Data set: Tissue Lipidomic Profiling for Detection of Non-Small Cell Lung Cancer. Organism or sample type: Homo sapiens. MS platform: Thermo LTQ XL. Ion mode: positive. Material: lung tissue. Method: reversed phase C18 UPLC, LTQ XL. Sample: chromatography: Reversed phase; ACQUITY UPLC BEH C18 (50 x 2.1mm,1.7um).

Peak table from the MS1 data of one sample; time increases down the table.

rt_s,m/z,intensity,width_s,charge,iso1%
764,785.5133,5.9e3,15,-,-
764,788.9464,5.2e3,15,-,-
764,203.1717,5.0e3,14,-,-
764,764.5147,5.0e3,14,1,52
764,814.9489,4.7e3,11,1,68
764,818.1060,4.7e3,14,-,-
764,839.1705,4.6e3,12,1,64
764,760.7154,4.6e3,15,-,-
764,754.5908,4.5e3,10,-,-
764,789.7579,4.5e3,19,1,77
764,792.7673,4.4e3,13,-,-
764,793.7739,4.4e3,14,1,80
764,788.3864,4.3e3,10,3,161
764,788.8843,4.2e3,16,-,-
764,786.5054,4.1e3,11,1,69
764,757.7642,4.0e3,16,-,-
764,789.7753,4.0e3,18,-,-
766,815.6560,1.2e4,15,-,-
766,741.6066,6.6e3,16,1,41
766,197.2839,6.5e3,15,-,-
766,840.2681,6.4e3,16,1,38
766,783.5323,6.2e3,16,-,-
766,785.4740,6.1e3,11,-,-
766,742.5185,6.1e3,16,-,-
766,841.3680,6.1e3,16,-,-
766,761.7009,5.9e3,15,-,-
766,841.3242,5.7e3,15,-,-
766,740.7325,5.6e3,16,-,-
766,842.4258,5.5e3,15,-,-
766,784.4824,5.4e3,13,-,-
766,737.8611,5.1e3,18,-,-
766,741.6426,5.1e3,16,-,-
766,866.7404,5.0e3,16,-,-
766,764.4757,4.7e3,13,-,-
766,760.7555,4.5e3,12,-,-
766,739.7241,4.4e3,20,-,-
766,865.6363,4.3e3,16,-,-
766,786.4673,4.3e3,10,1,66
766,840.2251,4.2e3,10,-,-
766,740.6965,4.1e3,16,1,56
766,761.5426,4.1e3,14,-,-
766,818.0645,4.1e3,12,-,-
766,816.0418,4.1e3,12,-,-
766,867.8927,4.1e3,16,-,-
767,789.6531,3.6e4,9,1,28
767,838.6353,3.6e4,13,1,40
767,197.1587,1.2e4,20,-,-
767,814.6986,1.1e4,27,-,-
767,200.0091,1.1e4,16,-,-
767,202.9217,1.0e4,24,-,-
767,812.7876,8.1e3,19,-,-
767,759.7024,7.4e3,11,-,-
767,200.1315,6.5e3,15,-,-
767,788.4132,5.5e3,13,-,-
767,882.6380,5.5e3,27,-,-
767,812.1204,5.4e3,12,-,-
767,812.5654,5.4e3,12,-,-
767,789.5145,5.3e3,15,-,-
767,200.1370,5.1e3,16,-,-
767,759.5966,5.0e3,15,-,-
767,197.4091,4.9e3,15,-,-
767,788.8490,4.1e3,18,-,-
767,1206.4445,4.1e3,15,-,-
767,811.4012,4.1e3,16,2,110
768,812.7255,1.9e4,15,-,-
768,759.6859,1.3e4,11,1,47
768,821.4180,5.0e3,15,-,-
768,842.6084,4.7e3,14,1,63
768,782.4192,4.5e3,15,-,-
768,842.6587,4.2e3,12,-,-
768,868.0856,4.0e3,14,-,-
769,788.5940,6.1e4,15,1,45
769,811.6401,5.9e4,7,1,46
769,811.7119,5.4e4,19,1,58
769,811.6061,2.3e4,6,-,-
769,788.6974,2.2e4,16,-,-
769,811.6230,2.0e4,16,-,-
769,811.7488,1.9e4,15,1,52
769,787.6286,1.4e4,12,-,-
769,766.5869,1.3e4,12,1,27
769,811.7635,1.1e4,26,1,68
769,768.4666,1.0e4,12,-,-
769,810.6054,1.0e4,8,-,-
769,767.5461,1.0e4,12,-,-
769,812.7634,9.6e3,12,1,82
769,837.8939,8.7e3,12,1,81
769,834.6185,8.3e3,12,-,-
769,814.7759,7.8e3,11,1,64
769,809.5948,7.8e3,12,-,-
769,760.5549,7.7e3,12,-,-
769,758.7056,7.7e3,15,-,-
769,843.7150,7.2e3,12,1,43
769,738.7654,7.1e3,15,1,43
769,781.4320,7.1e3,12,-,-
769,758.7447,7.1e3,11,1,69
769,739.6728,6.9e3,14,-,-
769,838.9437,6.9e3,11,1,50
769,782.3777,6.9e3,14,-,-
769,844.8227,6.8e3,12,-,-
769,780.4468,6.8e3,12,-,-
769,833.5765,6.8e3,12,1,42
769,737.8973,6.8e3,12,-,-
769,845.8862,6.6e3,14,-,-
769,844.7762,6.6e3,11,-,-
769,820.3570,6.6e3,14,-,-
769,738.8033,6.5e3,14,-,-
769,781.3905,6.3e3,11,-,-
769,746.3376,6.3e3,12,-,-
769,870.3510,6.2e3,11,-,-
769,786.6311,6.1e3,15,-,-
769,757.8021,5.6e3,11,-,-
769,788.8240,5.6e3,11,1,68
769,819.2973,5.6e3,15,-,-
769,761.5033,5.6e3,11,-,-
769,764.6737,5.4e3,12,-,-
769,765.5896,5.4e3,12,-,-
769,869.2415,5.3e3,11,-,-
769,747.2204,5.0e3,15,-,-
769,745.4567,5.0e3,12,-,-
769,871.5110,4.9e3,12,-,-
769,819.3421,4.9e3,11,-,-
769,808.5991,4.8e3,9,-,-
769,869.1923,4.8e3,11,-,-
769,821.3742,4.8e3,11,-,-
769,871.4623,4.7e3,12,-,-
769,718.7674,4.6e3,11,-,-
769,846.9508,4.6e3,11,-,-
769,744.4998,4.5e3,12,-,-
769,740.5826,4.4e3,15,-,-
769,780.4885,4.4e3,11,1,77
769,736.9936,4.4e3,14,-,-
769,739.6343,4.3e3,11,-,-
769,812.8359,4.3e3,15,-,-
769,845.8393,4.3e3,12,-,-
769,845.9305,4.2e3,16,-,-
769,783.3663,4.2e3,14,1,49
769,737.9362,4.2e3,9,-,-
769,779.4638,4.1e3,15,-,-
769,740.5434,4.1e3,11,-,-
769,783.3245,4.1e3,11,-,-
769,739.7112,4.1e3,11,-,-
769,804.1222,4.1e3,11,-,-
769,818.2839,4.1e3,11,-,-
769,843.7622,4.1e3,11,-,-
769,737.0317,4.0e3,12,-,-
769,812.0136,4.0e3,13,2,82
770,810.6361,1.6e4,12,-,-
770,810.6798,1.5e4,11,-,-
770,836.8004,1.4e4,12,1,47
770,767.5057,1.4e4,12,1,36
770,835.7085,1.4e4,11,1,31
770,835.7544,1.2e4,12,-,-
770,837.8482,1.2e4,11,1,29
770,766.5466,1.2e4,12,-,-
770,836.7539,1.1e4,11,-,-
770,809.6390,1.1e4,11,-,-
770,811.5856,1.0e4,12,1,52
770,790.5454,1.0e4,11,-,-
770,786.7170,9.8e3,11,-,-
770,765.6699,9.7e3,11,-,-
770,791.5514,9.7e3,12,1,58
770,768.4261,9.5e3,11,1,54
770,787.7155,8.8e3,9,-,-
770,789.5408,8.1e3,9,-,-
770,767.4652,7.9e3,11,-,-
770,764.7146,7.8e3,12,1,50
770,860.8691,7.3e3,11,-,-
770,809.6830,7.2e3,10,-,-
770,836.8461,7.2e3,12,-,-
770,861.9628,7.1e3,12,-,-
770,745.4176,7.0e3,12,-,-
770,766.6263,6.9e3,12,-,-
770,769.3885,6.9e3,11,-,-
770,834.7112,6.9e3,10,-,-
770,833.6226,6.5e3,10,-,-
770,862.0113,6.1e3,12,-,-
770,863.1065,5.8e3,11,-,-
770,744.5381,5.8e3,11,-,-
770,746.2987,5.7e3,12,-,-
770,785.7218,5.6e3,11,-,-
770,859.7299,5.2e3,12,-,-
770,808.6442,4.9e3,10,-,-
770,860.8209,4.9e3,10,-,-
770,764.7550,4.7e3,10,-,-
770,859.7789,4.6e3,10,-,-
770,863.0582,4.5e3,10,-,-
770,769.3479,4.4e3,10,1,70
770,791.5090,4.3e3,9,-,-
770,790.6798,4.2e3,25,-,-
770,839.9958,4.1e3,10,-,-
772,811.6334,4.7e4,16,1,57
772,811.7221,2.5e4,26,-,-
772,833.6537,1.4e4,19,1,74
772,811.5950,1.2e4,18,-,-
772,811.7844,1.2e4,19,1,33
772,811.5618,9.5e3,13,-,-
772,788.5081,8.3e3,16,-,-
772,798.6427,7.0e3,39,1,45
772,824.1521,6.0e3,16,-,-
772,203.0469,5.2e3,16,-,-
